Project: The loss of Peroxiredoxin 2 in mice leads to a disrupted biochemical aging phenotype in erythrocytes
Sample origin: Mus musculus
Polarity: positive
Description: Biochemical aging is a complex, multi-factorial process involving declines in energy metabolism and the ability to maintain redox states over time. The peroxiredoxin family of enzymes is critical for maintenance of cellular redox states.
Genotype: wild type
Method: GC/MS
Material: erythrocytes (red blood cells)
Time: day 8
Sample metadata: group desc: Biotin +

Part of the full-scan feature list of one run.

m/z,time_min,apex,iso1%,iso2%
155.3,8.15,3.3e5,-,-
156.1,8.15,3.6e6,11,5
72.2,8.15,4.4e5,-,-
230.2,8.15,3.8e5,-,-
73.1,8.38,6.9e5,-,-
142.1,8.79,4.9e5,15,15
70.1,8.79,3.0e5,-,-
73.0,8.82,1.5e6,13,24
246.2,8.82,1.2e6,27,13
147.1,8.82,7.4e5,14,10
128.1,8.82,3.5e5,-,-
73.0,9.08,8.2e5,-,-
451.1,9.08,6.0e5,47,15
91.1,9.29,3.0e6,-,-
92.1,9.29,2.9e6,9,2
218.3,9.29,1.0e6,15,-
133.2,9.29,3.1e5,-,-
104.9,9.29,2.9e5,-,-
105.2,9.30,3.0e5,-,-
73.0,9.35,4.6e6,11,13
277.3,9.35,3.3e6,26,8
292.3,9.35,1.5e6,19,7
57.1,9.35,8.7e5,8,8
276.3,9.35,6.8e5,-,-
221.2,9.35,6.3e5,24,6
72.4,9.35,3.1e5,-,-
73.1,9.41,8.5e5,-,-
84.1,9.41,3.6e5,-,-
156.1,9.41,3.0e5,-,-
147.1,9.56,2.2e6,16,9
317.2,9.56,7.1e5,26,16
128.1,9.56,5.8e5,-,-
72.5,9.56,5.4e5,-,-
72.0,9.56,3.7e5,-,-
188.2,9.56,3.1e5,-,-
133.1,9.56,2.8e5,-,-
73.0,9.56,4.9e6,11,12
227.2,9.56,2.6e6,27,12
203.2,9.56,1.5e6,19,10
216.2,9.56,4.8e5,-,-
156.1,9.56,4.6e5,17,8
126.2,9.56,4.2e5,-,-
155.1,9.56,3.4e5,-,-
226.3,9.56,2.9e5,-,-
73.1,9.63,1.4e6,13,-
147.1,9.63,7.0e5,-,-
129.0,9.63,4.6e5,-,-
217.2,9.63,5.0e5,-,-
271.3,9.71,7.8e6,23,7
270.4,9.71,8.1e5,-,-
133.1,9.71,5.1e5,-,-
201.3,9.71,4.0e5,-,-
95.1,9.71,3.4e5,-,-
243.2,9.71,2.9e5,14,7
73.0,9.72,1.3e7,-,-
75.0,9.72,8.9e6,8,5
117.0,9.72,8.8e6,10,4
129.0,9.72,4.7e6,14,-
132.0,9.72,2.5e6,-,-
55.1,9.72,2.3e6,-,-
145.1,9.72,2.2e6,16,-
74.1,9.72,1.9e6,-,-
131.1,9.72,1.7e6,-,-
72.1,9.72,1.4e6,-,-
116.1,9.72,1.4e6,-,-
69.1,9.72,8.4e5,-,-
57.1,9.72,5.9e5,-,-
61.1,9.72,4.2e5,7,8
227.2,9.72,4.1e5,24,21
56.1,9.72,4.0e5,-,-
269.4,9.72,3.8e5,-,-
97.2,9.72,3.7e5,-,-
81.2,9.72,3.2e5,-,-
143.1,9.72,3.2e5,-,-
67.1,9.72,3.0e5,-,-
83.1,9.72,2.8e5,-,-
59.1,9.72,2.7e5,-,-
128.6,9.72,1.2e6,-,-
299.1,9.74,1.1e6,23,12
357.2,9.74,6.9e5,29,10
147.1,9.74,5.9e5,-,-
315.1,9.74,2.9e5,23,22
217.2,9.79,4.8e5,15,8
331.1,9.83,2.8e5,25,11
253.1,9.83,7.0e5,24,12
156.1,9.84,7.8e5,-,-
75.0,9.84,4.0e5,-,-
73.0,9.84,1.3e6,-,-
155.1,9.84,6.2e5,-,-
74.1,9.84,2.9e5,-,-
387.2,10.02,5.5e5,33,28
299.1,10.02,2.0e6,-,-
217.1,10.02,1.9e6,-,-
72.1,10.02,1.5e6,-,-
357.2,10.02,1.1e6,28,14
211.1,10.02,8.5e5,23,25
216.1,10.02,6.6e5,-,-
315.2,10.02,4.9e5,16,-
59.1,10.02,4.7e5,-,-
218.1,10.03,2.3e7,16,8
73.0,10.03,2.2e7,8,9
226.1,10.03,9.6e6,25,-
147.1,10.03,4.4e6,16,8
228.1,10.03,3.0e6,20,5
100.1,10.03,1.8e6,-,-
300.2,10.03,1.4e6,34,-
225.0,10.03,9.2e5,-,-
125.1,10.03,7.3e5,-,-
146.2,10.03,6.3e5,-,-
133.1,10.03,6.1e5,-,-
302.1,10.03,5.5e5,30,10
130.0,10.03,4.9e5,-,-
131.1,10.03,4.8e5,-,-
101.1,10.03,4.8e5,-,-
215.3,10.03,4.5e5,-,-
103.1,10.03,4.4e5,-,-
132.1,10.03,4.0e5,-,-
71.2,10.03,3.7e5,-,-
88.9,10.03,3.1e5,-,-
127.0,10.03,2.9e5,-,-
58.2,10.03,2.9e5,-,-
223.6,10.03,2.9e5,-,-
102.1,10.03,2.8e5,-,-
145.2,10.03,2.8e5,-,-
216.7,10.03,8.9e5,-,-
224.4,10.03,4.1e5,-,-
73.1,10.11,8.4e5,11,-
142.2,10.12,4.5e5,17,9
73.0,10.33,4.2e5,-,-
75.0,10.33,2.8e5,-,-
73.1,10.51,1.3e6,11,-
92.1,10.60,3.4e6,9,1
91.1,10.60,2.6e6,-,-
246.3,10.60,5.6e5,23,-
57.1,10.60,3.4e5,10,-
55.1,10.60,3.2e5,-,-
133.0,10.60,2.9e5,-,-
105.1,10.60,2.8e5,-,-
154.1,10.72,3.1e5,-,-
72.4,10.73,2.9e5,-,-
73.1,10.73,2.2e6,-,-
174.1,10.73,1.2e6,19,7
317.3,10.73,9.0e5,31,14
156.2,10.73,5.9e5,17,7
147.2,10.73,4.6e5,-,-
230.2,10.73,4.1e5,-,-
74.1,10.73,3.0e5,-,-
73.1,11.00,2.7e5,-,-
73.0,11.35,2.5e6,-,-
117.0,11.35,2.1e6,12,6
75.0,11.35,1.6e6,7,9
313.3,11.35,1.5e6,29,10
132.1,11.35,7.6e5,-,-
129.1,11.35,7.0e5,-,-
145.1,11.35,5.8e5,20,-
74.1,11.35,3.6e5,-,-
72.2,11.35,3.3e5,-,-
55.1,11.36,4.4e5,-,-
147.1,11.54,5.2e5,-,-
305.2,11.54,5.1e5,31,11
217.2,11.54,4.9e5,-,-
73.1,11.54,9.5e5,12,-
92.1,11.62,4.6e6,9,1
91.1,11.62,4.3e6,-,-
274.3,11.62,9.1e5,23,-
57.1,11.62,5.3e5,6,-
133.1,11.62,4.4e5,11,-
105.1,11.62,4.4e5,-,-
71.2,11.62,3.1e5,-,-
55.1,11.62,4.5e5,-,-
104.1,11.62,3.8e5,-,-
299.2,11.62,2.8e5,-,-
73.0,11.62,6.2e5,-,-
217.1,11.62,3.7e5,22,13
299.1,11.92,1.8e6,17,14
73.1,11.92,1.6e6,11,-
211.0,11.92,7.5e5,21,10
297.1,11.92,7.0e5,-,-
387.1,11.92,3.2e5,33,-
73.1,12.01,1.8e6,10,-
299.1,12.01,4.8e5,19,16
227.1,12.01,3.6e5,27,17
315.2,12.01,2.8e5,34,-
147.1,12.01,6.2e5,16,14
129.1,12.06,4.8e5,12,25
75.0,12.06,8.2e5,-,-
117.0,12.06,5.1e5,8,8
55.1,12.06,3.6e5,-,-
339.3,12.06,3.4e5,27,-
129.1,12.15,7.0e5,15,-
73.0,12.15,2.1e6,-,-
75.0,12.15,1.3e6,7,10
117.0,12.15,1.2e6,8,7
341.4,12.15,9.0e5,35,8
132.0,12.15,6.9e5,-,-
145.1,12.15,3.8e5,-,-
74.1,12.15,3.2e5,-,-
55.1,12.15,2.8e5,-,-
92.1,12.41,3.8e6,10,-
91.1,12.41,2.7e6,-,-
302.4,12.41,6.6e5,32,8
57.1,12.41,5.5e5,8,-
133.1,12.41,4.2e5,-,-
105.1,12.41,3.5e5,-,-
104.1,12.41,3.4e5,-,-
55.1,12.41,3.2e5,-,-
204.2,12.57,3.9e5,-,-
73.1,12.58,9.9e5,-,-
299.1,12.58,3.3e5,25,28
75.0,12.59,5.8e5,13,28
79.1,12.59,3.9e5,-,-
330.4,13.06,7.8e5,21,8
71.1,13.06,3.1e5,-,-
92.1,13.07,4.1e6,11,3
91.1,13.07,2.9e6,-,-
57.2,13.07,6.3e5,9,-
133.1,13.07,5.2e5,-,-
55.1,13.07,4.4e5,-,-
149.1,13.11,3.1e5,12,-
147.1,13.81,3.0e5,-,-
206.6,13.95,3.5e5,-,-
206.5,13.99,2.9e5,-,-
206.4,14.05,3.5e5,-,-
206.3,14.38,2.8e5,-,-
72.5,14.50,3.4e5,-,-
209.1,14.66,2.9e5,23,16
72.4,14.67,3.2e5,-,-
333.4,14.71,2.4e6,33,5
374.4,14.71,2.3e6,23,4
359.4,14.71,1.8e6,27,5
373.4,14.71,1.5e6,-,-
261.3,14.71,9.6e5,18,14
150.2,14.71,8.7e5,-,-
260.3,14.71,6.4e5,-,-
221.3,14.71,5.9e5,-,-
358.4,14.71,4.3e5,-,-
464.4,14.71,4.3e5,25,9
86.1,14.71,4.1e5,-,-
178.2,14.71,3.7e5,-,-
131.1,14.71,5.6e6,-,-
76.0,14.71,1.3e6,-,-
125.2,14.71,1.3e6,-,-
151.2,14.71,1.3e6,-,-
165.2,14.71,1.1e6,-,-
332.5,14.71,1.1e6,-,-
166.2,14.71,8.5e5,-,-
124.2,14.71,8.4e5,-,-
164.2,14.71,7.9e5,-,-
113.1,14.71,7.3e5,-,-
136.2,14.71,7.0e5,-,-
126.2,14.71,6.9e5,-,-
220.3,14.71,6.7e5,-,-
218.3,14.71,6.5e5,-,-
152.2,14.71,6.3e5,-,-
153.2,14.71,5.5e5,-,-
139.2,14.71,5.0e5,-,-
99.1,14.71,4.9e5,-,-
167.2,14.71,4.8e5,-,-
112.1,14.71,4.8e5,-,-
372.4,14.71,4.6e5,-,-
190.2,14.71,4.3e5,-,-
98.1,14.71,4.2e5,-,-
449.4,14.71,3.9e5,26,-
234.3,14.71,3.0e5,-,-
192.3,14.71,3.0e5,-,-
235.3,14.71,2.8e5,26,-
105.1,14.72,4.0e6,-,-
128.1,14.72,1.3e6,-,-
219.3,14.72,1.3e6,-,-
118.1,14.72,1.1e6,-,-
206.3,14.72,9.6e5,-,-
301.4,14.72,8.8e5,33,23
205.3,14.72,8.6e5,-,-
78.2,14.72,4.6e5,-,-
366.1,14.72,4.3e5,-,-
138.2,14.72,3.9e5,-,-
192.2,14.72,3.8e5,-,-
326.0,14.72,3.6e5,-,-
444.4,14.72,3.6e5,-,-
232.3,14.72,3.4e5,-,-
457.5,14.72,3.1e5,-,-
129.0,14.72,2.8e7,16,-
73.0,14.72,1.6e7,12,-
329.4,14.72,1.5e7,24,3
75.0,14.72,1.1e7,-,-
95.1,14.72,8.3e6,14,26
119.1,14.72,7.7e6,-,-
368.4,14.72,7.5e6,31,5
121.1,14.72,7.4e6,-,-
57.1,14.72,7.1e6,5,7
81.1,14.72,7.0e6,12,-
55.1,14.72,6.3e6,-,-
353.4,14.72,6.2e6,24,4
145.1,14.72,5.5e6,-,-
107.1,14.72,5.4e6,-,-
69.1,14.72,5.3e6,-,-
328.4,14.72,5.1e6,-,-
71.1,14.72,4.8e6,-,-
159.1,14.72,4.3e6,-,-
133.1,14.72,4.3e6,-,-
91.1,14.72,4.2e6,-,-
93.1,14.72,4.2e6,-,-
109.1,14.72,4.1e6,16,-
79.0,14.72,4.1e6,-,-
147.2,14.72,4.1e6,-,-
120.1,14.72,3.9e6,-,-
143.1,14.72,3.7e6,-,-
135.2,14.72,3.7e6,-,-
161.2,14.72,3.4e6,-,-
247.3,14.72,3.2e6,21,7
67.1,14.72,3.1e6,-,-
213.2,14.72,2.9e6,-,-
255.3,14.72,2.8e6,25,9
83.1,14.72,2.7e6,13,25
117.1,14.72,2.7e6,-,-
160.2,14.72,2.5e6,-,-
123.1,14.72,2.4e6,-,-
458.4,14.72,2.3e6,42,7
163.2,14.72,2.2e6,-,-
149.2,14.72,2.1e6,-,-
132.1,14.72,2.0e6,-,-
327.4,14.72,2.0e6,-,-
146.2,14.72,2.0e6,-,-
217.3,14.72,1.9e6,-,-
203.2,14.72,1.9e6,21,-
275.3,14.72,1.8e6,26,7
173.2,14.72,1.8e6,-,-
144.2,14.72,1.8e6,-,-
106.2,14.72,1.7e6,-,-
148.2,14.72,1.6e6,-,-
157.1,14.72,1.6e6,-,-
77.0,14.72,1.6e6,-,-
367.5,14.72,1.6e6,-,-
111.1,14.72,1.5e6,-,-
94.1,14.72,1.5e6,-,-
134.2,14.72,1.5e6,-,-
122.2,14.72,1.5e6,-,-
158.2,14.72,1.5e6,-,-
326.4,14.72,1.4e6,-,-
215.2,14.72,1.3e6,-,-
175.2,14.72,1.3e6,-,-
92.1,14.72,1.3e6,-,-
108.2,14.72,1.3e6,-,-
162.2,14.72,1.3e6,-,-
233.3,14.72,1.3e6,-,-
155.1,14.72,1.3e6,-,-
201.2,14.72,1.2e6,-,-
199.2,14.72,1.1e6,-,-
137.2,14.72,1.1e6,-,-
56.2,14.72,1.1e6,-,-
171.2,14.72,1.1e6,-,-
193.2,14.72,1.1e6,-,-
115.1,14.72,1.1e6,-,-
116.1,14.72,1.1e6,-,-
443.4,14.72,1.0e6,44,21
185.2,14.72,1.0e6,-,-
189.2,14.72,1.0e6,-,-
191.2,14.72,9.5e5,-,-
246.3,14.72,9.4e5,-,-
70.2,14.72,9.3e5,-,-
177.2,14.72,9.1e5,-,-
214.2,14.72,8.9e5,-,-
259.3,14.72,8.8e5,-,-
187.2,14.72,8.7e5,-,-
72.0,14.72,8.0e5,-,-
245.3,14.72,7.9e5,-,-
274.4,14.72,7.9e5,-,-
174.2,14.72,7.9e5,-,-
200.3,14.72,7.2e5,-,-
142.2,14.72,7.1e5,-,-
169.1,14.72,6.9e5,-,-
179.2,14.72,6.7e5,-,-
229.3,14.72,6.6e5,27,-
172.2,14.72,6.6e5,-,-
80.1,14.72,6.5e5,-,-
196.2,14.72,6.4e5,-,-
141.2,14.72,6.3e5,-,-
68.1,14.72,6.2e5,-,-
156.2,14.72,6.2e5,-,-
228.2,14.72,6.2e5,-,-
273.3,14.72,6.0e5,-,-
101.0,14.72,5.9e5,-,-
227.2,14.72,5.6e5,-,-
103.1,14.72,5.5e5,-,-
197.2,14.72,5.5e5,-,-
211.2,14.72,5.4e5,-,-
325.2,14.72,5.4e5,-,-
241.2,14.72,5.3e5,-,-
209.1,14.72,5.3e5,-,-
186.2,14.72,5.2e5,-,-
188.3,14.72,5.2e5,-,-
340.4,14.72,5.1e5,-,-
254.4,14.72,5.1e5,-,-
181.2,14.72,5.0e5,-,-
313.3,14.72,4.7e5,22,-
198.3,14.72,4.7e5,-,-
212.4,14.72,4.6e5,-,-
216.3,14.72,4.5e5,-,-
202.3,14.72,4.3e5,-,-
339.3,14.72,4.3e5,-,-
